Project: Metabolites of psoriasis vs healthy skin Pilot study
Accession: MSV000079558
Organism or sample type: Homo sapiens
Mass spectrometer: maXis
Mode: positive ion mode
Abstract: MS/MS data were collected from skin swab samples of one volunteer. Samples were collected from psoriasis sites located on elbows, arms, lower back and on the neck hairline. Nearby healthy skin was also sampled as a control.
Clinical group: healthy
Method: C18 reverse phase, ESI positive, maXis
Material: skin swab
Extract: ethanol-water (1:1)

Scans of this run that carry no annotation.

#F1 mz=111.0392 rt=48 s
# VS above 70% of base peak
99.0130
# S 30-70%
87.0061, 88.0245, 96.0129, 97.0310, 100.0358, 108.0190
# M 10-30%
98.8898, 105.0113

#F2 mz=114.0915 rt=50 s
# VS above 70% of base peak
114.0911
# M 10-30%
87.0446

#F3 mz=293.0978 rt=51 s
# VS above 70% of base peak
160.0610, 293.0952
# S 30-70%
132.0669, 161.0628
# M 10-30%
123.0807, 133.0671, 134.0512, 178.9561, 233.0692, 247.0993, 269.8911, 272.0935, 275.2572, 291.1126

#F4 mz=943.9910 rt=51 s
# VS above 70% of base peak
943.9987
# S 30-70%
160.0717, 460.7775
# M 10-30%
250.1765, 295.7198, 421.2402, 559.9615, 589.8887, 654.8750, 666.9719, 739.8654, 766.8132, 853.5079, 906.1173

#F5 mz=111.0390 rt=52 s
# VS above 70% of base peak
99.0144
# S 30-70%
87.0035, 88.0040, 89.0251, 96.0084, 98.0141
# M 10-30%
88.0842

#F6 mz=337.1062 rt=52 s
# VS above 70% of base peak
337.1080
# M 10-30%
121.1016, 204.0285, 209.0654, 320.2940, 335.2144

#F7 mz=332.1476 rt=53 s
# VS above 70% of base peak
149.0602
# S 30-70%
105.0540, 106.0385, 133.0931, 150.0692, 173.0827, 199.0896, 269.1567, 320.1197
# M 10-30%
250.9411, 287.0195

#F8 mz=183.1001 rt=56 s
# VS above 70% of base peak
159.9695
# S 30-70%
97.9692, 141.9612, 183.0996
# M 10-30%
88.9332, 93.0728, 99.9482, 105.0682, 138.0718, 142.9638, 147.0669, 156.1322, 159.0094, 177.9786

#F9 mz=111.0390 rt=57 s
# VS above 70% of base peak
97.0297, 99.0154
# S 30-70%
79.0146, 87.0024, 88.0211, 97.9922, 111.0418
# M 10-30%
76.0962, 99.0321
# W below 10%
95.8570

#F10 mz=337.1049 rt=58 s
# VS above 70% of base peak
337.1079
# S 30-70%
196.9354, 223.0989, 250.0065, 261.0454, 312.0227, 330.7740
# W below 10%
303.8390

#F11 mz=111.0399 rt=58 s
# VS above 70% of base peak
77.9982, 88.0207
# S 30-70%
97.0304, 99.0154

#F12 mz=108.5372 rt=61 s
# VS above 70% of base peak
98.5109

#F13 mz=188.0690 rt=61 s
# VS above 70% of base peak
146.0620
# S 30-70%
88.9539, 109.0296, 112.0855, 114.0939, 116.0130, 125.1003, 148.9850, 177.9841
# M 10-30%
144.0761, 151.0767, 166.1905

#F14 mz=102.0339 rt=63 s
# VS above 70% of base peak
88.0212
# S 30-70%
97.0265, 100.0297
# M 10-30%
81.0044

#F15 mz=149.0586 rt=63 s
# VS above 70% of base peak
149.0588
# S 30-70%
131.9715

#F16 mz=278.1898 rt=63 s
# VS above 70% of base peak
131.9784, 167.1014, 220.0185, 233.1569, 234.1354
# S 30-70%
149.0213, 188.0711, 190.1296, 191.1809, 203.0896, 203.8580, 205.1174, 233.1343, 251.0007

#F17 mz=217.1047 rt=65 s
# VS above 70% of base peak
217.1050
# S 30-70%
93.0690, 125.9489, 131.0961, 147.0815, 162.0900, 163.0760, 183.0991, 186.0511, 189.0376, 195.0180, 195.9464, 201.0719, 206.0952

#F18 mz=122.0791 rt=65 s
# VS above 70% of base peak
88.0239
# S 30-70%
79.0199, 100.0312, 101.1363, 122.0804

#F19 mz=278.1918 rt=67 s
# VS above 70% of base peak
163.0787, 191.0904, 237.0680, 247.0795, 268.0652
# S 30-70%
186.1298, 205.0948, 221.1200, 233.0631, 233.1389, 247.0201, 259.1668, 261.1420
# M 10-30%
262.0583

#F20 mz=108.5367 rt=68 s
# VS above 70% of base peak
98.5108
# S 30-70%
82.9972, 89.5098
# M 10-30%
96.6333, 98.7712, 100.2944
# W below 10%
97.5128, 99.3212

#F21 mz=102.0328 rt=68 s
# VS above 70% of base peak
88.0229, 97.0265
# S 30-70%
79.0182, 84.9629, 98.0278
# M 10-30%
89.8656, 92.1126, 100.0338

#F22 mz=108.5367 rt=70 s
# VS above 70% of base peak
90.9468, 98.0101
# S 30-70%
77.9965, 99.0104
# M 10-30%
98.8760

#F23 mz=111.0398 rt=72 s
# VS above 70% of base peak
87.0038
# S 30-70%
74.9750, 88.0229, 94.0555, 99.0143
# M 10-30%
97.0324, 98.9392, 99.8847

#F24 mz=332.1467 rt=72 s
# VS above 70% of base peak
149.0582
# S 30-70%
105.0357
# M 10-30%
150.0643, 167.0707, 221.1140, 255.2357, 297.2395, 304.1961, 328.0069
# W below 10%
312.1773, 313.3305, 316.9760

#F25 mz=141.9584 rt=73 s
# VS above 70% of base peak
91.0263, 97.0303, 125.0940
# S 30-70%
97.0969, 107.0911, 123.0806

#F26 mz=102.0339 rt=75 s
# VS above 70% of base peak
88.0221
# S 30-70%
84.9591, 97.0303, 100.0336

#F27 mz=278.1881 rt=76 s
# VS above 70% of base peak
165.1132, 201.9184, 233.0658, 245.2172, 252.1326, 261.1481
# S 30-70%
193.1043, 203.0584, 205.1003, 219.0877

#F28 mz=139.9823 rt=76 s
# VS above 70% of base peak
102.9718, 139.9845
# S 30-70%
84.9573, 100.0337, 118.0235, 121.0315, 127.0511

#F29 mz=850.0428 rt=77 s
# VS above 70% of base peak
808.0096
# S 30-70%
325.9899, 345.9818, 543.9650, 566.9258, 572.9102, 710.9161, 781.0640, 807.9596, 850.0357
# M 10-30%
318.9396, 548.1784, 715.0883, 761.5147

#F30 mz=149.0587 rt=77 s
# VS above 70% of base peak
97.9903, 129.9604, 131.0687, 132.0058, 133.0150

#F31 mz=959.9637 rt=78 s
# VS above 70% of base peak
959.9695
# S 30-70%
720.9211
# M 10-30%
239.1444, 255.1244, 265.1436, 315.0815, 351.1816, 687.9155, 753.3190, 757.9365, 802.1160, 811.9991, 833.1859, 839.1067

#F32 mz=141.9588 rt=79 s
# VS above 70% of base peak
82.9446, 111.0376, 120.0406, 123.9511, 137.8430, 141.9601
# S 30-70%
85.0654, 125.0949, 130.0533
# M 10-30%
119.0364

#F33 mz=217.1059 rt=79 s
# VS above 70% of base peak
217.1060
# S 30-70%
90.9770, 116.0685, 126.9884, 181.0844, 183.1027, 198.9687
# M 10-30%
123.0938, 165.0851, 199.9936

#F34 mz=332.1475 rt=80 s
# VS above 70% of base peak
149.0600
# S 30-70%
105.0336, 107.0665, 209.1198, 211.0591, 221.0784, 250.2202, 277.8620, 314.1931
# M 10-30%
77.0757, 82.9464, 200.0555, 211.9698, 280.8358

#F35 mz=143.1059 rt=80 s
# VS above 70% of base peak
107.0841, 143.1046
# S 30-70%
109.0337, 111.0418, 125.0580, 125.1002

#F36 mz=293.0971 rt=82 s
# VS above 70% of base peak
160.0630, 293.1006
# S 30-70%
86.0621, 103.0585, 112.9923, 132.0677, 163.0430, 166.0879, 194.9458, 195.0929, 207.1009, 235.0823, 244.0699
# M 10-30%
183.0963

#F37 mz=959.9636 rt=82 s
# VS above 70% of base peak
959.9520
# S 30-70%
323.0677, 334.9012, 445.4338, 460.9989, 495.9724, 517.1931, 579.4716, 657.8384, 744.7880, 849.5449, 864.9808, 891.8708, 957.9839

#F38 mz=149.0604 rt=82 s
# VS above 70% of base peak
149.0619
# S 30-70%
97.0225, 120.0907, 131.9715

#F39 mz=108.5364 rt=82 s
# VS above 70% of base peak
98.5105
# M 10-30%
86.5065, 89.9673

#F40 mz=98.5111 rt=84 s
# VS above 70% of base peak
98.5125
# S 30-70%
98.9846

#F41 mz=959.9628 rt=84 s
# VS above 70% of base peak
959.9529
# S 30-70%
191.0298, 335.9060, 408.7668, 546.9224, 572.3727, 657.8486, 717.7968, 800.4449, 805.1932, 825.1662, 827.9267, 896.8170, 910.9879

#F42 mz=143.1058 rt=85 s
# VS above 70% of base peak
143.1081
# S 30-70%
84.9921, 125.9845
# M 10-30%
84.9591, 97.0578, 101.0683, 102.0559, 125.0980

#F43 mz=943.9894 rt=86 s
# VS above 70% of base peak
944.0011
# M 10-30%
209.1197, 257.0171, 591.4676, 627.0186, 666.8579, 668.8512
# W below 10%
249.0611, 490.9247, 524.9662, 695.5488, 698.8137, 770.0412, 772.2825

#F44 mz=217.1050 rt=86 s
# VS above 70% of base peak
217.1063
# S 30-70%
107.0870, 157.1073, 173.1007, 183.0909
# M 10-30%
144.0067, 157.0401, 171.0770, 201.1224

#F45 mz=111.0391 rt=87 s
# VS above 70% of base peak
99.0140
# S 30-70%
87.0026, 88.0217, 92.0820

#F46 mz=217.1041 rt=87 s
# VS above 70% of base peak
183.1016, 217.1020
# S 30-70%
105.0335, 107.0849, 145.0990, 173.0834, 204.0510

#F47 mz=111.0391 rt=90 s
# VS above 70% of base peak
99.0132
# S 30-70%
79.0175, 87.0016, 90.0069, 97.0323, 100.0334, 108.0168
# M 10-30%
91.9809

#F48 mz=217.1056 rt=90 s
# VS above 70% of base peak
217.1079
# S 30-70%
143.9948, 146.0585, 146.1041, 155.1030, 174.1066, 183.1073, 194.9457, 197.0107, 199.0613, 199.0949, 199.1342, 201.0492, 204.9152

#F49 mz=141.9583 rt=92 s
# VS above 70% of base peak
97.1008, 107.0890, 117.9652, 125.1024
# S 30-70%
116.9784

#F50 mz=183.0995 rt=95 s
# VS above 70% of base peak
159.9674, 165.0903
# S 30-70%
113.9602, 131.9807, 140.9836, 141.9594, 149.9888, 161.9710, 166.0931, 177.9785, 183.1010
# M 10-30%
98.0966, 116.9655, 156.1347

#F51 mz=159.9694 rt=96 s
# VS above 70% of base peak
159.9698
# S 30-70%
84.9610, 97.0637, 97.9726, 113.9667, 127.0355, 131.9716, 141.0497, 141.9651, 142.9520, 143.9997
# M 10-30%
115.9744, 123.0828, 143.0946

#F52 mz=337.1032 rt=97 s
# VS above 70% of base peak
337.1033
# M 10-30%
197.0079, 223.0929, 262.0452, 295.0020
# W below 10%
217.0650

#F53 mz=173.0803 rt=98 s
# VS above 70% of base peak
173.0778
# S 30-70%
103.0525, 109.1043, 149.0237
# M 10-30%
152.9934, 155.1079, 157.0825

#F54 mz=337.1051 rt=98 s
# VS above 70% of base peak
179.1049, 223.0900, 263.2824, 329.9140
# S 30-70%
150.8323, 243.0398, 276.8522, 300.9765, 317.0537, 319.1243
# M 10-30%
120.9681, 121.0074, 200.8435, 314.2036

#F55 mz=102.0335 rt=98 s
# VS above 70% of base peak
79.0163, 85.0306, 87.9815

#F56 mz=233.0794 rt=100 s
# VS above 70% of base peak
233.0807
# S 30-70%
121.0621, 125.0401, 155.1103, 170.1034, 192.9496, 197.1223, 199.1370, 211.9407, 226.2304
# M 10-30%
181.0816

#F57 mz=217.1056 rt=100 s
# VS above 70% of base peak
217.1062
# S 30-70%
101.0562, 143.9972, 153.0928, 173.0013, 183.0999, 196.0519, 197.0162, 199.1089, 215.0370
# M 10-30%
199.7994

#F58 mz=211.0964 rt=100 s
# VS above 70% of base peak
149.0605
# S 30-70%
105.0315, 123.1136, 163.0353, 167.1168, 170.9730, 184.9976, 190.0034, 195.1261
# M 10-30%
175.0916

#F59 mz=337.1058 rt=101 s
# VS above 70% of base peak
337.1060
# M 10-30%
151.1009, 167.1064, 223.0925, 230.0226, 257.2433, 257.9485, 264.1797, 267.0080, 289.9193, 315.9006, 317.0605, 326.3739
# W below 10%
152.8531

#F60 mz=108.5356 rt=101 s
# VS above 70% of base peak
98.5101
# S 30-70%
93.0555
# M 10-30%
85.1241, 86.1654

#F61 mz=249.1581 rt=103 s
# VS above 70% of base peak
136.0732
# S 30-70%
99.0815, 115.0705, 186.1133, 195.0650, 201.0097, 228.0971
# M 10-30%
228.9174

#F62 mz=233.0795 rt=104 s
# VS above 70% of base peak
233.0795
# M 10-30%
105.0335, 110.0719, 147.9361, 159.0043, 174.0935, 176.0320, 186.9957, 201.0633, 205.0205, 215.1187, 217.1118
# W below 10%
199.0921

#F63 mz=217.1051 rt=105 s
# VS above 70% of base peak
191.0242, 217.1037
# S 30-70%
131.9715, 167.0757, 183.1043, 188.9253
# M 10-30%
125.9845

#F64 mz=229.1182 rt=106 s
# VS above 70% of base peak
116.0719, 119.0906, 146.9632, 153.0892, 169.1402, 183.0694, 183.1150, 205.1344, 206.9921, 212.1115, 213.1028
# S 30-70%
107.0232, 149.0571, 155.1128

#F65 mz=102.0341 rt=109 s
# VS above 70% of base peak
88.0229
# S 30-70%
91.9447, 97.0264
# M 10-30%
97.0656

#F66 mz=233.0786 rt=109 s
# VS above 70% of base peak
233.0753
# S 30-70%
217.1145
# M 10-30%
113.9621, 125.0979, 133.1043, 142.1187, 143.0825, 186.9956, 192.0751, 193.1207, 215.0982, 215.1237, 217.0795, 217.1527

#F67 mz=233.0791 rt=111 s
# VS above 70% of base peak
233.0817
# S 30-70%
141.0920, 183.1123, 197.1249
# M 10-30%
99.0498, 102.0518, 111.0794, 127.0712, 193.0213, 207.1150, 215.0836, 215.1291, 218.1043

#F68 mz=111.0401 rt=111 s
# VS above 70% of base peak
98.5124
# S 30-70%
99.5331, 100.0137
# M 10-30%
107.5132, 107.5379, 108.0601
# W below 10%
108.5359, 109.0107

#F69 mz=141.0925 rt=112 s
# VS above 70% of base peak
82.0237, 116.9689, 129.0667
# S 30-70%
95.0838, 97.0068, 98.9568, 113.0555, 123.0849, 141.0897

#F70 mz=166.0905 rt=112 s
# VS above 70% of base peak
84.9610, 148.9744, 151.0985
# S 30-70%
102.9738, 102.9899, 107.0253, 142.9614, 143.9925, 147.0428, 149.0237, 149.0941
# M 10-30%
125.1024

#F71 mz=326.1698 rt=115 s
# VS above 70% of base peak
280.1665
# S 30-70%
199.0977, 209.0996, 253.1531, 261.0549, 287.8145, 310.0276, 326.1696
# M 10-30%
138.0975, 199.9373, 267.9054, 268.1267, 281.1755, 307.1919

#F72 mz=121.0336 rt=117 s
# VS above 70% of base peak
79.0164, 84.9610, 102.0316
# S 30-70%
88.0188, 111.0419

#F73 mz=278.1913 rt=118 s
# VS above 70% of base peak
278.1895
# S 30-70%
86.0954, 117.0710, 150.0254, 191.0846, 200.1034, 233.1391, 243.1175, 244.1353, 263.1536
# M 10-30%
225.1138, 271.1694, 276.0030
# W below 10%
215.8631

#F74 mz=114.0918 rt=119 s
# VS above 70% of base peak
114.0919
# M 10-30%
91.6934

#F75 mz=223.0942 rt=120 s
# VS above 70% of base peak
223.0924
# S 30-70%
126.0159, 149.0409, 182.9887, 200.9790
# M 10-30%
97.9943, 141.9626, 149.0943, 156.9830

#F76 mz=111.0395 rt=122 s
# VS above 70% of base peak
74.9732, 88.0188, 96.0089, 99.0149, 111.0398

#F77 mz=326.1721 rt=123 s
# VS above 70% of base peak
169.1224, 280.1620, 286.9589, 308.9265
# S 30-70%
117.0904, 147.0888, 163.0381, 172.0955, 191.1041, 205.0862, 209.0855, 227.8693, 281.1659, 285.2822

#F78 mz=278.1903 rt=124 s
# VS above 70% of base peak
207.1326, 243.1610, 278.1934
# S 30-70%
91.0568, 157.0229, 163.0510, 184.0851, 211.1286, 233.1393, 235.1252, 242.1378, 259.1092, 260.1567
# M 10-30%
243.1207

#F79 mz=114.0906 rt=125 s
# VS above 70% of base peak
114.0923
# M 10-30%
91.5392
# W below 10%
79.6929

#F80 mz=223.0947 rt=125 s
# VS above 70% of base peak
223.0907
# S 30-70%
135.0819, 141.9626, 159.0671, 159.9685, 171.1812, 183.0641, 203.0556
# M 10-30%
85.1040, 113.9610, 114.9746, 165.1235, 178.1671, 182.9803

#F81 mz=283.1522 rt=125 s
# VS above 70% of base peak
283.1495
# M 10-30%
111.0817, 127.0781, 139.1110, 143.0019, 167.1035, 193.0381, 241.0359, 247.2387, 249.1586, 253.0522, 261.0680, 265.1378, 267.2878

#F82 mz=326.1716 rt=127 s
# VS above 70% of base peak
280.1675, 326.1699
# S 30-70%
285.2787
# M 10-30%
104.1087, 124.0419, 124.0840, 139.1157, 185.0789, 199.0558, 221.1494, 235.1434, 236.1779, 268.1139, 303.0391

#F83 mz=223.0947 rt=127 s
# VS above 70% of base peak
223.0962
# M 10-30%
141.9609, 142.9568, 159.1048, 165.0955, 174.9893, 179.0732, 182.9889, 193.0686, 197.0584, 205.1233, 221.0727
# W below 10%
189.0814, 205.0891

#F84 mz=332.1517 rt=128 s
# VS above 70% of base peak
149.0603
# S 30-70%
105.0317, 127.9694, 135.1213, 137.0600, 164.0830, 201.1216, 201.1425, 243.9552, 309.0802
# M 10-30%
189.0267, 229.1224, 250.9348, 304.0403

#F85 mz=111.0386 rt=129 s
# VS above 70% of base peak
87.0053
# S 30-70%
74.9715, 79.0146, 88.0207, 96.0129, 97.0265, 99.0143, 111.0408

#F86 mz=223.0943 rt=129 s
# VS above 70% of base peak
223.0965
# S 30-70%
182.9862, 205.0862, 207.1383, 213.0741
# M 10-30%
93.0691, 95.0588, 152.0410, 156.9755, 159.9660, 165.0546, 168.0667, 183.0965, 195.1153

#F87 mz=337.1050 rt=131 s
# VS above 70% of base peak
337.1019
# S 30-70%
180.9587
# M 10-30%
137.0646, 140.0739, 152.1070, 167.0346, 169.0499, 177.0622, 194.0863, 219.1142, 293.0795, 295.3129, 318.3081, 335.1451

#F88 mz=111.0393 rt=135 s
# VS above 70% of base peak
87.0042
# S 30-70%
99.0144
# M 10-30%
87.0294, 105.0194

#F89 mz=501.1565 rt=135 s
# VS above 70% of base peak
501.1538
# S 30-70%
125.0514
# M 10-30%
137.0589, 173.0826, 205.0976, 239.1907, 241.1378, 254.1127, 270.1360, 325.0935, 454.1656, 460.2014, 499.0634, 499.1877

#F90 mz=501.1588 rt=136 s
# VS above 70% of base peak
501.1572
# M 10-30%
137.0599, 227.1257, 235.1009, 236.1018, 240.1418, 242.0432, 264.1059, 320.1162, 327.1471, 330.2647, 340.1718, 421.1178, 449.1004

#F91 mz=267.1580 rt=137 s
# VS above 70% of base peak
251.1931, 267.1552
# S 30-70%
121.0819, 141.1679, 159.0772, 163.1142, 167.0682, 179.0998, 207.1326, 209.1098, 215.1044, 236.0254, 249.0709, 249.1493
